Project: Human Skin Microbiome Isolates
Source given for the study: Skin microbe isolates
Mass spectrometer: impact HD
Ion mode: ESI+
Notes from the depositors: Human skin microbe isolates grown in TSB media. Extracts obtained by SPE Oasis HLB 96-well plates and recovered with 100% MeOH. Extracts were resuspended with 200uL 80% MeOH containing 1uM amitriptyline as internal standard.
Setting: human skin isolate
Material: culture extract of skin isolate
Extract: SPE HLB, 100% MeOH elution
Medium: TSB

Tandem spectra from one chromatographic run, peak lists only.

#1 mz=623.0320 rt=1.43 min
(289.931,7) (331.944,10) (351.951,9) (393.964,22) (413.971,15) (415.967,14) (455.982,17) (457.978,5) (475.989,23) (477.985,36) (540.004,100) (541.005,10) (558.015,33) (623.031,89)

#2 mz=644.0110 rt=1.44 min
(115.057,33) (127.061,35) (129.075,52) (143.093,53) (155.058,93) (171.054,42) (189.067,90) (244.113,58) (261.110,75) (286.128,100) (383.123,34) (474.197,34) (642.317,56) (644.008,67)

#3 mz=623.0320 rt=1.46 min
(289.929,6) (331.943,11) (351.951,8) (393.962,21) (413.970,15) (415.966,14) (455.984,18) (457.978,6) (475.990,23) (477.985,39) (540.004,100) (541.005,9) (558.015,33) (623.032,97)

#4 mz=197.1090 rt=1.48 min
(70.030,35) (72.046,15) (98.030,17) (100.045,9) (107.020,19) (120.053,21) (124.085,48) (136.050,9) (141.113,11) (153.043,13) (154.051,100) (155.055,9) (169.111,28) (197.108,53)

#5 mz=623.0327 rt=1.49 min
(289.931,6) (331.944,12) (351.952,7) (393.964,20) (413.970,12) (415.966,15) (455.982,18) (457.980,6) (475.989,21) (477.984,35) (540.004,100) (541.007,9) (558.014,30) (623.031,93)

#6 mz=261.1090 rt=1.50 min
(70.030,13) (91.023,12) (98.029,14) (107.020,100) (113.043,16) (119.021,17) (120.053,15) (136.050,86) (147.020,8) (154.050,44) (155.058,26) (170.047,12) (188.087,9) (261.109,11)

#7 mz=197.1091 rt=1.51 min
(70.030,40) (72.046,17) (98.030,10) (100.045,11) (107.020,9) (124.085,41) (126.052,5) (137.045,5) (141.114,12) (152.082,8) (153.042,14) (154.050,100) (169.112,30) (197.109,51)

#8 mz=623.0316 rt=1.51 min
(289.932,5) (331.943,12) (351.953,8) (393.963,19) (413.971,15) (415.967,12) (455.983,18) (457.978,6) (475.989,21) (477.986,38) (540.003,100) (541.007,9) (558.015,33) (623.032,95)

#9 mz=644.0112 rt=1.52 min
(115.059,39) (127.059,56) (129.076,62) (143.094,32) (155.058,83) (171.090,33) (189.067,66) (261.110,86) (280.085,85) (286.127,100) (335.084,37) (363.078,62) (474.198,35) (644.010,70)

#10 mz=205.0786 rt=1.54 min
(91.024,23) (93.039,6) (103.025,36) (105.041,8) (114.015,16) (117.030,6) (118.037,5) (120.053,100) (121.058,5) (130.039,17) (131.022,8) (132.055,27) (160.054,4)

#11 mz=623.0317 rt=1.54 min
(289.932,7) (331.944,12) (351.951,9) (353.946,5) (393.963,22) (413.971,14) (415.966,14) (455.983,19) (475.990,21) (477.985,37) (540.004,100) (541.008,9) (558.015,32) (623.032,96)

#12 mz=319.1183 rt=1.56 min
(181.055,6) (182.063,39) (183.068,6) (195.073,10) (198.058,6) (209.053,7) (211.068,100) (212.071,14) (223.069,5) (241.081,14) (247.071,10) (265.083,9) (301.106,15) (319.117,20)

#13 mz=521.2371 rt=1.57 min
(107.020,4) (136.050,15) (155.058,7) (233.112,7) (261.109,100) (262.112,19)

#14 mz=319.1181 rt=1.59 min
(181.055,5) (182.063,29) (183.068,6) (195.072,9) (197.051,8) (198.058,5) (209.051,5) (211.068,100) (212.072,13) (241.082,17) (247.071,8) (265.084,7) (301.106,16) (319.118,16)

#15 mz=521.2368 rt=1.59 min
(136.050,13) (155.058,7) (233.112,5) (261.109,100) (262.112,20)

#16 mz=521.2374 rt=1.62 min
(136.050,14) (155.058,7) (233.111,5) (261.109,100) (262.112,22)

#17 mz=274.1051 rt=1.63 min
(120.053,10) (130.039,100) (131.042,10) (146.036,16) (188.051,17)

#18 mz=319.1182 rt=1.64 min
(181.055,5) (182.063,36) (183.069,6) (195.073,10) (197.051,4) (209.052,6) (211.068,100) (212.072,14) (223.068,5) (241.081,17) (247.071,9) (265.083,7) (301.107,17) (319.118,17)

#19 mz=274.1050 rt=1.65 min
(120.053,9) (130.039,100) (131.043,7) (144.056,6) (146.036,15) (157.054,4) (159.068,4) (188.051,14)

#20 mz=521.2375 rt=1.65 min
(136.050,15) (155.058,6) (233.111,5) (261.109,100) (262.112,21)

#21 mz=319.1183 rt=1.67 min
(182.063,39) (183.068,8) (195.073,11) (197.052,5) (198.058,4) (209.053,6) (211.068,100) (212.072,13) (223.070,5) (241.082,13) (247.071,9) (265.083,8) (301.106,15) (319.117,19)

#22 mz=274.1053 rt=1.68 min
(120.053,8) (130.039,100) (131.042,8) (132.055,5) (146.036,14) (157.054,5) (159.069,4) (188.051,20)

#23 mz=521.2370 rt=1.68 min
(136.050,16) (155.058,6) (233.112,4) (261.109,100) (262.112,20)

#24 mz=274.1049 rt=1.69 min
(120.053,7) (130.039,100) (131.042,10) (146.036,10) (157.052,4) (158.036,5) (159.070,5) (188.051,13)

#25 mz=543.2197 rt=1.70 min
(70.030,4) (115.059,4) (155.058,5) (261.109,5) (283.092,100) (284.096,19) (317.071,8) (335.081,21) (363.077,8)

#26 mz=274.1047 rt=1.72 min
(120.053,7) (130.039,100) (131.042,9) (132.054,5) (146.036,12) (188.050,11)

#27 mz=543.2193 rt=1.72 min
(261.110,4) (283.092,100) (284.096,21) (299.059,4) (317.072,7) (335.081,21) (336.086,4) (345.068,5) (363.077,8)

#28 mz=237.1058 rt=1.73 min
(84.048,5) (91.020,5) (103.024,14) (110.042,10) (120.054,100) (121.055,10) (131.023,8) (162.964,4) (164.961,13) (166.063,10) (175.099,6)

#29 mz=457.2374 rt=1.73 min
(70.030,4) (107.020,5) (136.050,24) (155.058,11) (169.112,5) (197.109,48) (198.112,7) (233.113,7) (261.109,100) (262.112,21)

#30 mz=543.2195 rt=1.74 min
(115.059,4) (127.060,5) (129.075,6) (155.059,4) (283.092,100) (284.095,21) (299.061,5) (317.070,9) (335.082,24) (336.084,4) (345.066,6) (363.077,10)

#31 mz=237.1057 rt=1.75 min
(70.031,7) (98.029,7) (103.025,10) (107.020,6) (110.044,5) (112.004,6) (120.053,100) (121.008,5) (121.059,7) (132.018,7) (136.052,12) (140.015,6) (164.960,16) (166.065,7)

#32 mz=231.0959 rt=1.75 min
(118.037,7) (130.038,20) (143.048,43) (144.055,13) (146.035,14) (154.041,15) (156.057,12) (157.066,14) (158.073,100) (159.077,8) (167.051,6) (168.058,32) (169.066,5) (188.051,4)

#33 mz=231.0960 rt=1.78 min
(118.038,5) (130.039,20) (143.048,42) (144.054,12) (146.036,9) (154.042,14) (156.058,12) (157.065,11) (158.073,100) (159.077,7) (167.052,5) (168.059,29) (169.063,5)

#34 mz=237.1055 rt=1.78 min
(70.031,6) (84.052,5) (98.029,6) (103.026,17) (107.020,6) (110.041,6) (120.053,100) (121.056,7) (128.936,5) (130.975,5) (136.050,7) (164.962,9) (166.064,10)

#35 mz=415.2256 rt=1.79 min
(70.030,22) (84.048,10) (110.042,10) (127.060,11) (129.076,22) (144.056,24) (169.111,26) (183.128,21) (197.109,16) (211.127,10) (217.078,9) (219.093,100) (220.096,13) (237.105,19)

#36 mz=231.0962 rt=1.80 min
(118.037,6) (130.039,19) (143.048,44) (144.056,11) (146.035,10) (154.042,12) (156.058,10) (157.065,11) (158.073,100) (159.076,7) (168.058,33) (169.064,7) (188.051,4)

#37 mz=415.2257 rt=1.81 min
(70.030,17) (86.064,7) (116.042,6) (127.060,10) (129.076,22) (144.057,10) (155.059,11) (169.112,25) (183.128,16) (197.110,18) (211.126,8) (219.093,100) (220.097,18) (237.105,20)

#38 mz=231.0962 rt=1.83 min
(118.036,8) (130.039,21) (143.048,46) (144.054,11) (146.036,9) (154.042,13) (156.058,11) (157.065,11) (158.073,100) (159.076,6) (168.058,37) (169.064,6) (188.050,4)

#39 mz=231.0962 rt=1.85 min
(118.037,5) (125.045,4) (130.039,19) (143.048,45) (144.056,12) (146.036,10) (154.042,12) (156.057,9) (157.065,9) (158.073,100) (159.075,9) (167.050,6) (168.059,32) (169.065,6)

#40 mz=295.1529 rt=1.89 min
(91.023,20) (119.021,19) (120.053,4) (130.976,4) (136.050,100) (137.054,5) (175.063,5) (186.070,5) (231.096,20)

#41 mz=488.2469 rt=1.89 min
(70.030,28) (120.053,51) (129.076,27) (136.050,52) (147.052,30) (158.073,72) (214.068,41) (217.116,38) (227.121,22) (231.097,61) (244.113,100) (245.114,35) (261.109,62) (341.172,69)

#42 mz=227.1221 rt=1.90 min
(86.028,16) (122.057,15) (125.045,36) (130.038,16) (136.074,30) (137.081,100) (143.049,37) (149.083,43) (158.073,46) (161.084,19) (163.100,36) (181.076,18) (191.098,35) (227.122,42)

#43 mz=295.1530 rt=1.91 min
(91.023,20) (119.022,22) (120.053,4) (136.050,100) (137.053,7) (175.066,7) (203.099,4) (231.096,15)

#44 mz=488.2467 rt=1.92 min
(120.053,71) (129.076,37) (136.050,95) (147.052,37) (158.073,64) (214.069,38) (217.116,52) (227.122,34) (231.096,56) (244.113,100) (245.113,47) (261.109,67) (295.152,33) (341.171,73)

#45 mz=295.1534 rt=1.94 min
(91.023,20) (119.021,22) (120.054,4) (136.050,100) (137.054,9) (231.097,10)

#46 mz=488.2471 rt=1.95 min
(70.031,26) (120.054,42) (129.076,29) (136.050,64) (147.053,27) (158.073,23) (217.115,45) (227.122,34) (231.097,22) (244.114,100) (245.115,35) (261.109,44) (295.153,27) (341.172,58)

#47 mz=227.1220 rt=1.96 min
(86.028,60) (114.027,32) (125.044,93) (136.084,29) (137.082,79) (143.049,38) (149.083,34) (153.079,28) (158.073,44) (163.101,32) (170.046,36) (181.076,51) (199.125,31) (227.122,100)

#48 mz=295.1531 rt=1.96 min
(91.023,19) (119.021,20) (136.050,100) (137.053,5) (231.095,8)

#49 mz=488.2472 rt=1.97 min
(70.030,27) (120.053,55) (129.076,25) (136.050,77) (147.053,41) (171.057,16) (217.114,44) (227.122,26) (244.113,100) (245.115,37) (261.109,34) (295.152,20) (341.172,60) (342.175,24)

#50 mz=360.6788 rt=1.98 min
(70.030,46) (84.048,20) (86.064,27) (110.042,100) (115.059,29) (116.043,69) (127.061,21) (129.076,95) (130.974,19) (176.099,24) (197.110,38) (215.062,21) (226.103,26) (249.108,24)

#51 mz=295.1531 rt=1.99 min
(91.023,20) (119.021,20) (136.050,100) (137.053,8) (231.096,6)

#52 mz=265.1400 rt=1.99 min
(72.046,29) (91.022,9) (103.024,15) (116.042,7) (120.053,100) (121.056,6) (130.975,9) (133.038,8) (136.050,5) (146.072,34) (147.075,5) (148.989,7) (166.064,10) (192.083,5)

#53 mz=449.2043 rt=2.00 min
(70.030,8) (86.063,7) (116.042,10) (129.076,12) (130.061,12) (141.042,7) (171.055,7) (175.087,11) (185.072,17) (203.084,10) (227.122,100) (247.097,7) (249.109,9) (405.218,7)

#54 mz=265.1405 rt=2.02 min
(70.031,5) (72.046,22) (91.023,6) (103.024,10) (116.042,9) (120.053,100) (121.058,10) (130.976,11) (133.036,13) (136.051,7) (146.072,27) (148.987,8) (166.064,10) (192.082,10)

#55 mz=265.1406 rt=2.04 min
(70.030,6) (72.047,23) (91.023,10) (103.025,15) (116.043,10) (120.053,100) (121.057,5) (130.038,5) (130.976,14) (133.038,16) (146.073,30) (148.988,8) (166.064,9) (192.083,6)

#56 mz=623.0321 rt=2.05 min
(289.931,6) (331.944,12) (351.951,9) (393.964,21) (413.970,13) (415.968,13) (455.983,20) (457.979,5) (475.989,20) (477.985,37) (540.004,100) (541.007,10) (558.014,30) (623.032,98)

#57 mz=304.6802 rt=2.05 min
(70.030,60) (84.049,22) (86.064,15) (110.041,14) (127.060,45) (129.076,59) (130.061,15) (147.089,49) (155.058,100) (183.129,23) (188.051,14) (226.137,14) (240.154,14) (244.149,87)

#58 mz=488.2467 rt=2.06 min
(70.030,27) (115.058,14) (120.053,43) (129.076,19) (147.052,29) (171.054,12) (217.116,44) (227.121,16) (244.114,100) (245.114,29) (264.118,11) (341.172,65) (342.176,17) (488.244,11)

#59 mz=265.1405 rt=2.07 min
(70.029,7) (72.046,26) (91.023,8) (103.024,16) (116.042,14) (120.053,100) (121.056,8) (130.037,5) (130.976,10) (133.038,9) (146.072,21) (148.988,8) (166.064,5) (192.082,7)

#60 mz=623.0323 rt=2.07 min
(289.931,7) (329.947,6) (331.943,11) (351.951,10) (393.964,23) (413.971,15) (415.967,14) (455.982,18) (475.990,22) (477.985,41) (540.003,100) (541.006,9) (558.014,33) (623.031,97)

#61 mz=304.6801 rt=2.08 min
(70.031,55) (84.048,25) (86.064,14) (127.060,49) (129.076,51) (130.060,20) (147.089,37) (155.058,100) (156.058,13) (183.128,48) (188.051,16) (244.150,70) (252.117,12) (302.137,15)

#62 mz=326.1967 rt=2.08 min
(70.031,53) (84.048,13) (86.027,12) (86.064,19) (107.020,44) (116.043,33) (119.021,12) (120.053,15) (129.075,18) (136.050,76) (137.052,16) (183.128,100) (211.125,11) (229.138,44)

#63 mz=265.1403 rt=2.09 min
(70.031,5) (72.046,19) (91.022,7) (103.025,11) (116.042,11) (120.053,100) (121.056,8) (130.976,7) (133.038,7) (146.072,21) (148.988,7) (166.063,10) (192.081,4)

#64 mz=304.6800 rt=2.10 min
(70.030,88) (84.048,38) (86.064,18) (127.060,59) (129.076,67) (130.059,22) (147.088,46) (155.058,100) (183.129,43) (188.050,23) (226.137,19) (240.154,18) (244.150,86) (252.117,21)

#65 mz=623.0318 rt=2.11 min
(289.931,5) (331.943,9) (351.951,8) (393.964,19) (413.970,13) (415.966,14) (455.983,18) (457.979,6) (475.989,23) (477.986,35) (540.004,100) (541.005,8) (558.014,34) (623.032,87)

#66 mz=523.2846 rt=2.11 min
(96.050,22) (129.076,16) (136.050,100) (153.079,25) (155.059,22) (183.129,19) (210.105,32) (238.103,45) (295.152,40) (420.255,41) (448.249,20) (495.290,45) (496.291,16) (523.284,42)

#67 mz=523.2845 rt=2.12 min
(96.050,23) (127.060,15) (129.075,15) (136.050,100) (153.079,28) (155.059,17) (183.128,20) (210.106,35) (238.103,47) (286.163,14) (295.153,46) (420.254,33) (495.290,45) (523.285,33)

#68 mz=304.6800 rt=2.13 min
(70.030,65) (84.048,22) (110.041,12) (127.060,47) (129.076,49) (130.060,20) (147.088,33) (155.058,100) (156.057,11) (183.130,36) (188.050,12) (226.139,14) (240.154,12) (244.150,70)

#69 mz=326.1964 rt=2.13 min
(70.030,58) (84.048,15) (86.064,23) (107.020,43) (110.042,12) (114.014,11) (116.043,39) (119.022,11) (120.053,16) (129.076,12) (136.051,78) (183.129,100) (211.126,10) (229.137,47)

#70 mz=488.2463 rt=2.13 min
(70.030,22) (120.053,53) (127.060,12) (129.076,17) (147.052,25) (155.059,14) (217.116,47) (218.120,12) (227.121,14) (244.114,100) (245.115,36) (264.119,12) (341.172,64) (342.177,15)

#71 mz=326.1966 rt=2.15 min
(70.030,49) (84.048,12) (86.028,9) (86.064,30) (107.020,23) (110.043,8) (114.014,11) (116.042,28) (120.053,16) (136.050,46) (183.128,100) (184.132,9) (211.127,11) (229.139,28)

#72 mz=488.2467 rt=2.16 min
(70.030,29) (86.065,12) (120.053,50) (127.060,13) (129.076,22) (147.052,27) (171.055,13) (217.115,49) (227.121,13) (244.114,100) (245.114,42) (259.100,19) (341.172,67) (342.175,20)

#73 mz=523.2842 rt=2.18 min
(96.050,42) (129.076,21) (136.050,100) (153.079,37) (155.058,24) (183.129,29) (210.105,50) (238.102,63) (295.153,39) (420.255,53) (448.250,23) (495.290,54) (496.291,21) (523.284,49)

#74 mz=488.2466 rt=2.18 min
(70.030,28) (120.053,58) (127.060,14) (129.076,23) (147.052,28) (155.059,14) (171.055,17) (217.116,51) (244.113,100) (245.114,41) (259.101,29) (263.126,12) (341.172,80) (342.173,19)

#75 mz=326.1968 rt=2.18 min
(70.030,45) (84.048,8) (86.027,8) (86.065,29) (107.020,14) (110.042,9) (116.042,39) (120.054,13) (129.076,7) (136.050,21) (183.128,100) (185.146,10) (211.126,8) (229.138,16)

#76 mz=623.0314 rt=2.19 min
(189.067,8) (286.127,10) (331.944,11) (351.950,9) (393.963,20) (413.970,15) (415.966,13) (455.983,18) (475.990,20) (477.986,39) (540.004,100) (541.006,9) (558.015,35) (623.031,94)

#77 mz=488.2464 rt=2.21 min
(70.030,17) (120.053,47) (127.061,11) (129.076,18) (147.052,28) (155.058,11) (171.055,12) (217.116,43) (244.114,100) (245.114,35) (259.100,24) (263.125,11) (341.173,76) (342.173,19)

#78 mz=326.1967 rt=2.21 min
(70.031,63) (84.048,7) (86.064,36) (107.020,13) (110.042,16) (116.042,46) (120.053,17) (129.076,12) (136.049,23) (183.129,100) (184.132,9) (185.144,15) (211.126,8) (229.137,16)

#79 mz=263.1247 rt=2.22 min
(70.031,10) (84.048,5) (103.024,13) (116.043,22) (120.053,100) (121.057,7) (146.072,9)

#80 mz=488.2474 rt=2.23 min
(70.030,34) (86.064,13) (116.043,12) (120.053,55) (129.076,20) (147.052,36) (155.058,14) (171.055,14) (217.116,47) (244.114,100) (245.114,36) (259.100,17) (341.172,68) (342.174,21)

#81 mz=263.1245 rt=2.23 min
(70.030,7) (103.024,13) (116.043,21) (120.053,100) (121.057,6) (146.072,14)

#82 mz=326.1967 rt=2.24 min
(70.030,50) (84.048,10) (86.064,41) (107.020,8) (110.042,15) (116.042,50) (120.054,17) (129.076,12) (136.050,20) (183.128,100) (184.132,12) (185.144,13) (211.127,10) (229.138,13)

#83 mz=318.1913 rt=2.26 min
(72.046,15) (86.064,6) (114.063,17) (129.075,4) (159.090,100) (160.093,6)

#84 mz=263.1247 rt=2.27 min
(70.030,10) (84.048,6) (103.025,14) (116.043,22) (120.053,100) (121.057,7) (146.072,20) (192.082,9)

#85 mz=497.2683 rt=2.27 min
(70.030,22) (115.059,13) (127.060,47) (129.076,20) (155.058,67) (156.060,9) (169.112,9) (171.055,11) (212.121,15) (213.068,17) (226.102,9) (230.097,100) (231.100,12) (301.138,8)

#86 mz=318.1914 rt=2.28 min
(72.046,14) (86.064,5) (114.063,19) (159.090,100) (160.093,6)

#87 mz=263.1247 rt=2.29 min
(70.030,9) (84.048,5) (103.024,12) (116.043,21) (120.053,100) (121.056,7) (146.072,20) (192.082,6)

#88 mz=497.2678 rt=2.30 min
(70.030,22) (115.058,8) (127.060,43) (129.076,16) (133.035,8) (155.058,66) (156.059,8) (171.054,11) (212.121,8) (213.069,17) (226.102,7) (230.097,100) (231.101,15) (244.114,7)

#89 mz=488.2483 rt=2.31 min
(70.030,45) (104.023,36) (120.053,59) (130.023,31) (147.052,88) (183.129,81) (201.087,32) (211.126,33) (217.116,48) (244.114,100) (245.114,38) (341.172,71) (342.175,53) (357.204,34)

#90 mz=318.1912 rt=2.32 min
(72.046,15) (86.064,6) (87.023,4) (114.063,18) (159.090,100) (160.093,5)

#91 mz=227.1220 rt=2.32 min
(70.030,6) (86.028,4) (86.064,6) (125.044,49) (153.079,10) (153.115,7) (181.076,100) (182.077,5)
